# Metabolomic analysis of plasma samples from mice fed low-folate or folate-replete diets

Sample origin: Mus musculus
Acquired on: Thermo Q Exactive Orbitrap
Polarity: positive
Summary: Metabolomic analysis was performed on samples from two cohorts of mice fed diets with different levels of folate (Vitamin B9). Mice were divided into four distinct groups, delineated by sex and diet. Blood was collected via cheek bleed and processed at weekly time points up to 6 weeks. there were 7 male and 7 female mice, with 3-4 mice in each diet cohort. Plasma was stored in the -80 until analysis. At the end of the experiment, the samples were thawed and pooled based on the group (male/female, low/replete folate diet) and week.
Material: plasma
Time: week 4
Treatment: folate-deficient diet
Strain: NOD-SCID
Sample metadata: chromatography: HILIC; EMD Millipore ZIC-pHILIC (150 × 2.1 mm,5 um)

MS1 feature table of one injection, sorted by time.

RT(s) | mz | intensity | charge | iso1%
1087 | 548.865 | 1.4e5 | - | -
1087 | 833.783 | 1.2e5 | - | -
1087 | 800.809 | 1.1e5 | - | -
1087 | 837.719 | 1.1e5 | - | -
1087 | 864.782 | 1.0e5 | - | -
1087 | 447.347 | 8.5e4 | - | -
1087 | 105.954 | 7.2e4 | - | -
1087 | 286.928 | 6.1e4 | - | -
1088 | 256.059 | 2.7e5 | - | -
1088 | 128.914 | 2.2e5 | - | -
1088 | 782.773 | 1.8e5 | - | -
1088 | 959.754 | 1.6e5 | - | -
1088 | 140.972 | 1.5e5 | - | -
1088 | 749.800 | 1.4e5 | - | -
1088 | 250.177 | 1.4e5 | - | -
1088 | 667.792 | 1.3e5 | - | -
1088 | 128.994 | 1.1e5 | - | -
1088 | 488.837 | 1.1e5 | - | -
1088 | 362.023 | 9.8e4 | - | -
1088 | 477.845 | 7.7e4 | - | -
1088 | 226.936 | 5.3e4 | - | -
1089 | 541.820 | 2.6e5 | - | -
1089 | 886.764 | 1.8e5 | - | -
1089 | 707.810 | 1.7e5 | - | -
1089 | 844.772 | 1.6e5 | - | -
1089 | 875.773 | 1.5e5 | - | -
1089 | 103.955 | 1.3e5 | - | -
1089 | 855.764 | 1.2e5 | - | -
1089 | 976.664 | 9.7e4 | - | -
1089 | 128.937 | 6.7e4 | - | -
1089 | 216.066 | 6.6e4 | - | -
1090 | 720.774 | 2.0e5 | - | -
1090 | 760.791 | 1.9e5 | - | -
1090 | 742.756 | 1.6e5 | - | -
1090 | 718.801 | 1.4e5 | - | -
1090 | 884.791 | 1.3e5 | - | -
1090 | 753.744 | 5.4e4 | - | -
1091 | 583.810 | 1.4e5 | - | -
1091 | 487.841 | 6.9e4 | - | -
1093 | 870.700 | 1.8e5 | - | -
